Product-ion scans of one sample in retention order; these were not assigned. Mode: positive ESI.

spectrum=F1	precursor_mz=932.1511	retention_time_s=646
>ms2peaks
	99.0811:3.8
	115.0765:3.2
	117.0915:10.4
	157.1048:4.7
	157.1229:6.1
	175.1332:6.7
	186.1256:7.3
	215.1475:3.7
	233.1762:4.3
	244.1662:3.6
	389.2522:8.2
	447.2934:8.0
	505.3347:8.6
	563.3748:11.4
	564.3800:3.5
	621.4187:10.5
	622.4241:4.1
	679.4622:13.3
	680.4654:4.0
	737.5016:12.0
	738.5037:4.7
	795.5479:8.7
	796.5490:3.7
	853.5836:6.7
	911.6253:5.7
	929.6754:3.9
	930.6366:4.8
	932.1487:100.0
//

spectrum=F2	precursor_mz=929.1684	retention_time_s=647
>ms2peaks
	87.0449:19.3
	99.0813:45.3
	115.0762:31.5
	117.0913:100.0
	157.1227:53.1
	175.1335:67.5
	186.1248:36.9
	215.1470:23.9
	233.1748:57.1
	244.1668:17.3
	273.1882:18.1
	291.2172:17.1
	389.2524:50.0
	447.2942:56.9
	505.3358:54.8
	563.3762:56.2
	564.3819:19.2
	621.4189:54.2
	622.4207:16.9
	679.4614:59.0
	680.4642:25.4
	737.5034:60.1
	738.5087:23.4
	795.5421:39.7
	796.5483:20.5
	853.5838:30.1
	911.6304:29.6
	929.1746:17.0
//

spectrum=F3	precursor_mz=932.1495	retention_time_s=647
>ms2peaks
	99.0807:4.5
	117.0915:9.8
	157.1075:4.1
	157.1224:7.3
	175.1339:8.0
	186.1247:8.7
	215.1453:3.5
	233.1753:4.6
	244.1671:3.2
	389.2504:7.3
	447.2927:10.1
	505.3358:9.0
	506.3404:3.4
	563.3756:6.6
	564.3792:3.5
	621.4213:9.6
	622.4216:3.6
	679.4620:12.1
	680.4630:4.6
	737.5045:10.2
	738.5038:5.0
	795.5446:8.6
	796.5514:4.3
	853.5870:8.2
	854.5888:3.3
	911.6295:4.1
	929.6763:3.6
	932.1489:100.0
//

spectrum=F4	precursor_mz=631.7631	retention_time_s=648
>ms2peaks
	174.0725:4.9
	175.0704:2.8
	203.0931:3.9
	204.0919:2.2
	209.0315:2.6
	232.1158:4.8
	233.1122:2.1
	247.0470:3.7
	249.0637:4.9
	251.0575:1.9
	261.1363:3.7
	307.1038:3.2
	365.1469:2.3
	389.2506:2.2
	423.1878:2.6
	447.2937:3.5
	481.2300:2.8
	505.3349:2.5
	539.2751:2.4
	563.3773:3.3
	597.3148:2.3
	621.4198:5.0
	622.4191:2.1
	628.7620:100.0
	629.0958:96.6
	629.4312:63.0
	629.7648:26.3
	630.1014:10.4
//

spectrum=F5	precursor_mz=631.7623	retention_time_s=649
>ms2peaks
	155.0797:1.9
	174.0730:4.5
	175.0700:2.1
	203.0916:2.7
	204.0912:1.9
	209.0313:2.5
	232.1146:3.2
	247.0470:2.4
	249.0639:4.0
	251.0597:1.8
	261.1357:2.9
	307.1031:3.5
	365.1454:2.8
	389.2561:1.9
	423.1890:3.1
	447.2953:2.4
	481.2318:2.3
	505.3356:3.2
	539.2709:2.4
	563.3760:4.1
	597.3149:2.4
	621.4173:4.3
	628.4207:1.7
	628.7623:97.6
	629.0961:100.0
	629.4305:62.0
	629.7659:27.5
	630.0988:8.8
//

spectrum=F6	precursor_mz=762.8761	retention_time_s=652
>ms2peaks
	117.0913:93.8
	157.1222:46.8
	175.1337:92.5
	186.1239:89.6
	215.1460:38.9
	233.1759:54.0
	351.2255:44.6
	380.2475:54.7
	389.2523:42.6
	409.2695:53.3
	409.7641:40.8
	438.2869:90.1
	447.2932:100.0
	467.3115:67.9
	467.8147:59.5
	496.3315:96.3
	505.3358:83.7
	506.3384:40.3
	525.3552:62.8
	525.8581:48.4
	554.3682:51.0
	554.8746:40.1
	563.3751:87.3
	583.3952:42.1
	621.4172:96.7
	679.4633:66.4
	737.5046:87.6
	738.5055:49.9
//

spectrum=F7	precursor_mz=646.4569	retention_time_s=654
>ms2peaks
	115.0761:52.4
	117.0914:38.3
	157.1231:29.9
	175.1325:53.0
	186.1252:28.6
	233.1741:32.3
	313.2004:27.5
	331.2082:42.8
	337.1060:81.3
	351.2244:26.7
	380.2441:49.4
	380.7509:26.6
	387.2333:26.0
	389.2515:86.5
	409.2696:46.9
	438.2872:52.6
	445.2769:29.4
	447.2935:91.6
	448.2947:36.5
	467.3086:48.6
	496.3261:27.2
	503.3184:27.0
	505.3354:89.5
	554.3705:27.2
	561.3535:25.9
	563.3777:100.0
	621.4177:85.7
	622.4238:33.6
//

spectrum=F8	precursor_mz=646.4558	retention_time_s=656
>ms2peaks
	99.0813:29.3
	115.0761:36.2
	117.0911:62.9
	157.1046:29.1
	174.0729:24.3
	175.1333:43.3
	186.1249:30.1
	233.1765:34.7
	313.1996:35.0
	331.2067:29.7
	337.1053:35.6
	351.2249:31.5
	380.2470:40.4
	389.2512:74.8
	409.2669:56.5
	438.2880:57.8
	438.7914:34.5
	445.2780:26.0
	447.2937:100.0
	467.3094:62.5
	467.8116:27.8
	496.3312:35.9
	505.3347:90.1
	525.3546:25.4
	563.3767:76.5
	564.3799:31.6
	621.4174:89.2
	622.4225:26.8
//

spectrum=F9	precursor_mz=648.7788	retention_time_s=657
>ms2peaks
	117.0912:10.0
	175.1334:8.0
	186.1247:5.5
	203.0921:5.6
	233.1737:5.1
	313.1985:7.4
	331.2106:5.7
	337.1049:21.8
	351.2256:5.6
	371.2422:6.7
	380.2457:9.6
	389.2515:16.1
	409.2675:11.5
	409.7697:6.5
	438.2908:15.0
	438.7898:5.9
	447.2937:19.5
	448.2948:5.3
	467.3104:12.0
	467.8132:6.5
	496.3293:8.8
	505.3346:15.4
	525.3557:6.0
	563.3770:13.8
	564.3804:5.8
	621.4183:16.7
	622.4245:7.8
	648.7781:100.0
//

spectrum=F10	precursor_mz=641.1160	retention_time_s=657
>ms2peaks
	99.0816:33.1
	115.0761:41.5
	117.0913:76.4
	157.1217:24.9
	175.1333:53.7
	186.1242:23.9
	233.1755:35.1
	313.2003:25.0
	331.2084:31.4
	351.2263:27.2
	380.2466:41.1
	389.2505:73.4
	409.2661:54.8
	438.2881:56.5
	438.7882:29.4
	445.2774:22.6
	447.2936:100.0
	467.3091:48.3
	467.8147:24.9
	496.3293:26.2
	496.8372:22.3
	505.3337:83.9
	506.3390:26.7
	525.3523:25.4
	563.3774:71.1
	621.4175:64.1
	638.0944:36.1
	638.4304:29.8
//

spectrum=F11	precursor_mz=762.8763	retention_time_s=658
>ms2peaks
	99.0810:36.0
	108.0858:38.5
	117.0912:100.0
	157.1222:42.0
	175.1335:65.0
	186.1251:47.0
	233.1753:54.8
	244.1658:32.8
	380.2463:47.8
	389.2513:39.2
	409.2658:54.6
	438.2894:82.5
	438.7909:40.8
	447.2939:78.0
	467.3108:66.2
	467.8104:35.4
	496.3283:73.7
	496.8326:51.1
	505.3322:67.2
	525.3519:61.9
	525.8554:48.3
	563.3766:69.2
	583.3958:32.0
	583.8910:30.4
	621.4164:59.2
	679.4602:58.3
	680.4635:32.1
	737.5007:62.3
//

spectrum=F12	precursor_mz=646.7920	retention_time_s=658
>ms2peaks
	115.0762:25.1
	117.0916:67.4
	175.1337:43.7
	186.1243:23.3
	233.1752:22.8
	313.1996:32.7
	331.2108:24.2
	337.1051:27.3
	351.2253:22.6
	371.2397:26.0
	380.2455:37.0
	389.2520:78.1
	409.2657:47.7
	409.7685:27.8
	438.2876:56.1
	438.7892:23.5
	447.2943:100.0
	448.2960:27.3
	467.3097:45.1
	467.8115:27.0
	496.3317:41.2
	496.8323:26.8
	505.3351:90.7
	506.3394:22.2
	525.3510:31.7
	563.3763:72.4
	621.4191:74.4
	622.4210:26.1
//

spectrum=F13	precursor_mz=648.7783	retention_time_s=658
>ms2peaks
	117.0915:9.9
	175.1342:7.2
	186.1256:5.9
	233.1760:5.0
	313.1987:4.6
	331.2093:6.8
	337.1038:15.7
	351.2260:5.3
	371.2402:4.6
	380.2469:10.7
	389.2504:12.7
	409.2675:13.8
	409.7686:5.9
	438.2891:10.9
	438.7910:5.7
	447.2930:19.5
	448.2953:4.4
	467.3092:11.7
	467.8121:5.4
	496.3320:6.6
	496.8302:6.1
	505.3342:14.6
	506.3380:4.5
	525.3509:6.7
	563.3765:13.1
	621.4189:14.7
	622.4217:5.5
	648.7789:100.0
//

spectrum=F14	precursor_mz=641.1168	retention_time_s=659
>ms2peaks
	87.0443:19.6
	108.0862:25.4
	115.0757:32.8
	117.0908:70.9
	157.1022:20.8
	157.1233:27.0
	175.1341:45.8
	186.1252:33.3
	233.1756:28.5
	313.1998:25.8
	331.2081:21.8
	351.2257:20.6
	371.2417:29.4
	380.2446:32.2
	389.2508:64.2
	409.2679:44.8
	409.7728:19.0
	438.2889:53.9
	447.2931:100.0
	448.2950:24.6
	467.3104:36.5
	467.8119:18.6
	496.3305:31.3
	505.3362:86.5
	554.3713:18.2
	563.3779:62.0
	621.4174:58.1
	638.4265:27.0
//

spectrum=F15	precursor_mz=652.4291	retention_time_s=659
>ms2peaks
	99.0803:7.2
	174.0723:22.1
	175.0709:9.4
	203.0937:16.6
	209.0318:11.9
	232.1145:13.9
	233.1128:8.4
	247.0466:11.1
	249.0644:12.5
	261.1353:12.2
	305.0924:8.2
	307.1014:11.3
	337.1046:54.7
	338.1096:10.9
	365.1475:11.3
	423.1866:9.8
	447.2943:8.4
	481.2301:9.8
	505.3367:13.2
	539.2723:7.4
	563.3759:12.0
	597.3130:10.0
	621.4188:13.6
	648.4428:14.3
	648.7786:85.8
	649.1120:100.0
	649.4470:46.8
	649.7844:14.0
//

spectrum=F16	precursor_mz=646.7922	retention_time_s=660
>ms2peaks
	99.0805:22.4
	117.0911:53.1
	157.1042:30.2
	174.0721:21.7
	175.1332:46.6
	186.1241:27.3
	233.1747:24.4
	313.1996:31.9
	331.2104:26.1
	337.1055:22.9
	371.2415:28.1
	380.2467:49.4
	389.2520:81.8
	409.2681:60.1
	409.7695:23.1
	438.2893:56.7
	438.7900:27.5
	447.2926:100.0
	448.2985:25.5
	467.3092:43.3
	496.3302:39.6
	505.3342:89.6
	506.3374:27.0
	525.3539:30.4
	563.3751:90.3
	564.3794:25.4
	621.4183:83.3
	622.4221:33.0
//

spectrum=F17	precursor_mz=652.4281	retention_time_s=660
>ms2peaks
	155.0784:9.5
	174.0724:25.5
	175.0713:8.1
	203.0938:19.2
	209.0319:8.0
	232.1142:17.4
	247.0488:9.4
	249.0625:17.8
	251.0595:7.8
	261.1362:13.9
	305.0918:9.1
	307.1053:17.0
	337.1052:54.8
	338.1083:13.9
	365.1437:10.5
	423.1897:9.8
	447.2922:11.5
	481.2325:11.0
	505.3378:10.1
	539.2721:8.1
	563.3752:14.1
	597.3138:9.2
	621.4192:15.6
	648.4446:12.3
	648.7774:83.2
	649.1124:100.0
	649.4453:41.4
	649.7854:12.8
//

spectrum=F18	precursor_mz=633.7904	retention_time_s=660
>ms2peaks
	79.0665:11.2
	87.0446:40.5
	99.0803:43.1
	108.0865:100.0
	115.0761:42.7
	115.9642:8.8
	117.0915:93.0
	137.1063:54.9
	157.1228:50.8
	159.1382:9.9
	166.1284:34.0
	175.1333:90.7
	186.1260:16.5
	195.1478:23.2
	233.1756:35.6
	313.1956:20.7
	331.2057:9.3
	371.2458:11.3
	389.2516:41.8
	429.2842:13.7
	445.2711:11.7
	447.2918:44.5
	448.2986:10.5
	487.3245:16.1
	505.3365:43.0
	506.3371:15.3
	563.3739:40.1
	621.4209:43.2
//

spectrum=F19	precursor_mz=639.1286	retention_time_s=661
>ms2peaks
	108.0857:26.3
	115.0748:30.1
	117.0915:75.4
	157.1238:30.1
	175.1340:64.0
	186.1249:46.1
	233.1747:41.3
	313.1965:28.3
	331.2104:26.7
	351.2267:30.0
	371.2422:31.8
	380.2450:62.9
	389.2515:87.2
	409.2703:69.6
	409.7687:30.9
	438.2898:67.1
	438.7933:27.0
	447.2927:100.0
	448.2960:31.1
	467.3105:52.8
	467.8112:35.2
	496.3308:45.5
	505.3344:83.0
	506.3371:24.5
	525.3542:39.0
	554.3729:25.8
	563.3779:60.0
	621.4178:47.8
//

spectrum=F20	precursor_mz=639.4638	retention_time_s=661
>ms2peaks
	87.0451:24.0
	99.0809:23.5
	108.0871:21.6
	115.0757:31.3
	117.0917:70.8
	157.1222:21.3
	175.1338:58.6
	186.1236:31.3
	233.1741:32.8
	313.1984:30.0
	331.2085:24.9
	351.2250:28.7
	371.2386:21.3
	380.2465:42.2
	389.2504:59.6
	409.2683:53.3
	409.7673:32.2
	438.2880:62.1
	438.7929:32.2
	447.2946:100.0
	448.2975:25.7
	467.3104:52.8
	467.8103:28.8
	496.3292:34.3
	505.3358:79.4
	506.3396:20.3
	563.3776:53.1
	621.4193:49.7
//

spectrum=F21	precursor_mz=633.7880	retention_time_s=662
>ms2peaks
	79.0649:11.3
	81.0329:17.6
	87.0442:56.6
	99.0816:37.9
	108.0866:100.0
	115.0754:40.2
	117.0916:90.9
	118.0948:10.8
	137.1077:61.0
	157.1235:76.8
	159.1383:13.0
	166.1280:30.6
	175.1331:76.1
	176.1393:15.6
	186.1241:17.1
	195.1520:13.0
	215.1630:11.6
	233.1759:50.9
	255.1562:13.8
	331.2075:22.1
	389.2493:38.7
	429.2773:13.7
	447.2897:42.3
	487.3277:13.5
	505.3352:38.5
	506.3413:13.5
	563.3778:31.9
	621.4208:29.0
//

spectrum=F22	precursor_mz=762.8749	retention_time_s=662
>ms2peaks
	99.0810:29.3
	117.0916:100.0
	157.1047:29.1
	157.1221:41.3
	175.1343:60.2
	186.1231:42.8
	233.1763:47.2
	244.1674:26.2
	380.2476:42.7
	389.2511:64.8
	409.2683:64.7
	438.2899:74.3
	438.7888:33.1
	447.2943:69.9
	467.3103:75.8
	467.8117:30.5
	496.3322:55.4
	496.8335:32.1
	505.3357:74.4
	525.3551:54.2
	554.3693:38.0
	563.3764:47.6
	583.3962:28.1
	612.4139:28.0
	621.4160:66.3
	679.4545:53.2
	680.4708:30.8
	737.4988:63.4
//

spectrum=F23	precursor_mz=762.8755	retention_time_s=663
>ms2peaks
	99.0819:38.2
	115.0760:42.9
	117.0911:92.7
	157.1216:60.0
	175.1335:83.6
	186.1252:72.2
	215.1472:38.9
	233.1754:53.7
	313.1992:44.7
	380.2454:50.3
	389.2518:74.9
	409.2694:74.4
	438.2905:96.9
	438.7910:38.8
	447.2910:100.0
	467.3104:67.6
	467.8120:47.9
	496.3311:83.8
	496.8323:46.6
	505.3354:71.2
	525.3514:54.1
	554.3723:38.9
	563.3765:58.2
	583.3922:40.8
	621.4183:80.2
	679.4622:72.8
	680.4642:41.3
	737.5046:90.5
//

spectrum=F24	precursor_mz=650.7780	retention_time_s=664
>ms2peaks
	174.0731:3.2
	203.0932:2.2
	209.0294:1.3
	232.1149:2.5
	233.1128:1.2
	247.0481:1.3
	249.0631:2.1
	261.1373:1.7
	305.0943:1.3
	307.1038:1.6
	337.1048:7.0
	365.1448:1.5
	389.2517:2.1
	423.1878:1.4
	447.2930:2.3
	481.2315:1.5
	505.3349:2.9
	506.3355:1.3
	539.2705:1.5
	563.3776:2.9
	564.3814:1.3
	597.3147:1.6
	621.4201:3.2
	622.4210:1.3
	648.1086:83.7
	648.4433:100.0
	648.7778:63.0
	649.1124:26.6
//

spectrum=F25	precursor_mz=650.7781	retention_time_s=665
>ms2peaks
	117.0915:1.2
	174.0732:2.7
	203.0935:1.5
	209.0319:1.2
	232.1152:2.1
	247.0482:1.8
	249.0632:2.7
	261.1364:1.3
	307.1042:2.0
	337.1046:7.9
	338.1073:1.4
	365.1465:1.7
	389.2509:1.4
	423.1884:1.2
	447.2940:2.9
	481.2296:1.4
	505.3368:3.1
	506.3393:1.2
	539.2714:1.5
	563.3759:2.3
	597.3143:1.5
	621.4216:3.2
	622.4210:1.4
	647.7715:1.2
	648.1091:84.6
	648.4439:100.0
	648.7780:63.4
	649.1112:26.5
//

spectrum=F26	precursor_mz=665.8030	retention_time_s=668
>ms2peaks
	99.0804:38.6
	115.0763:35.4
	117.0911:83.9
	157.1220:32.1
	174.0720:50.3
	175.1341:44.2
	186.1261:36.1
	203.0961:42.7
	233.1759:45.1
	261.1345:43.1
	331.2094:37.3
	365.1355:40.2
	380.2421:42.5
	387.2344:39.0
	389.2503:97.3
	409.2679:72.9
	438.2882:51.4
	438.7885:33.0
	445.2764:47.1
	447.2945:85.2
	467.3150:61.0
	496.3298:41.1
	503.3202:54.3
	505.3351:100.0
	563.3742:67.9
	619.4044:46.7
	621.4194:82.1
	663.4712:40.4
//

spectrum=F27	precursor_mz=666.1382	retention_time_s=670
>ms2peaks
	99.0809:39.8
	115.0763:69.0
	117.0911:71.2
	157.1047:32.4
	174.0728:28.7
	175.1329:58.8
	186.1248:38.1
	233.1741:44.1
	365.1335:35.6
	380.2499:43.8
	389.2497:81.3
	409.2676:57.2
	409.7711:27.8
	438.2890:56.6
	438.7915:29.4
	447.2924:92.6
	467.3094:46.7
	467.8110:37.2
	496.3297:33.3
	496.8322:33.6
	503.3150:42.1
	505.3370:95.8
	525.3503:31.2
	561.3632:32.1
	563.3790:68.4
	619.4000:30.2
	621.4181:100.0
	663.4669:35.3
//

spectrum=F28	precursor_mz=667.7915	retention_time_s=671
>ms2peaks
	99.0795:3.4
	115.0756:4.0
	117.0918:8.0
	175.1333:5.1
	233.1747:3.8
	313.1993:4.7
	351.2252:3.9
	380.2459:7.0
	389.2508:10.9
	409.2682:8.7
	409.7709:5.1
	438.2874:8.0
	445.2757:4.0
	447.2923:13.6
	448.2969:3.6
	467.3086:7.7
	467.8134:4.1
	496.3314:5.9
	496.8331:3.3
	503.3186:3.3
	505.3336:12.0
	525.3517:4.5
	554.3722:3.7
	563.3762:10.4
	564.3839:3.2
	621.4189:9.4
	622.4230:4.5
	667.7902:100.0
//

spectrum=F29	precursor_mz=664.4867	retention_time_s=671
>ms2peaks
	99.0810:30.1
	115.0752:47.0
	117.0911:79.1
	157.1048:29.6
	157.1222:29.7
	175.1339:58.4
	186.1242:28.0
	233.1735:34.2
	313.1997:43.1
	331.2096:33.3
	351.2254:34.8
	371.2405:30.5
	380.2470:48.3
	389.2514:85.8
	409.2690:55.0
	438.2876:62.4
	438.7941:27.9
	447.2919:100.0
	448.3011:28.0
	467.3071:42.8
	467.8110:31.8
	496.3327:45.0
	505.3348:92.4
	525.3527:42.0
	554.3709:32.8
	563.3771:69.1
	621.4205:91.1
	622.4225:32.4
//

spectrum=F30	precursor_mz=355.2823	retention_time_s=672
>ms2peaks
	105.0349:14.0
	149.0602:8.2
	232.9950:5.5
	355.2811:100.0
//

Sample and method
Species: Homo sapiens
Mass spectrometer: maXis
Preparation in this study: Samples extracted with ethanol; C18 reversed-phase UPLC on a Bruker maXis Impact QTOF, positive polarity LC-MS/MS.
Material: oral cavity swab
Clinical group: healthy late preterm infant
Method: C18 RP-UPLC maXis Impact positive mode
MassIVE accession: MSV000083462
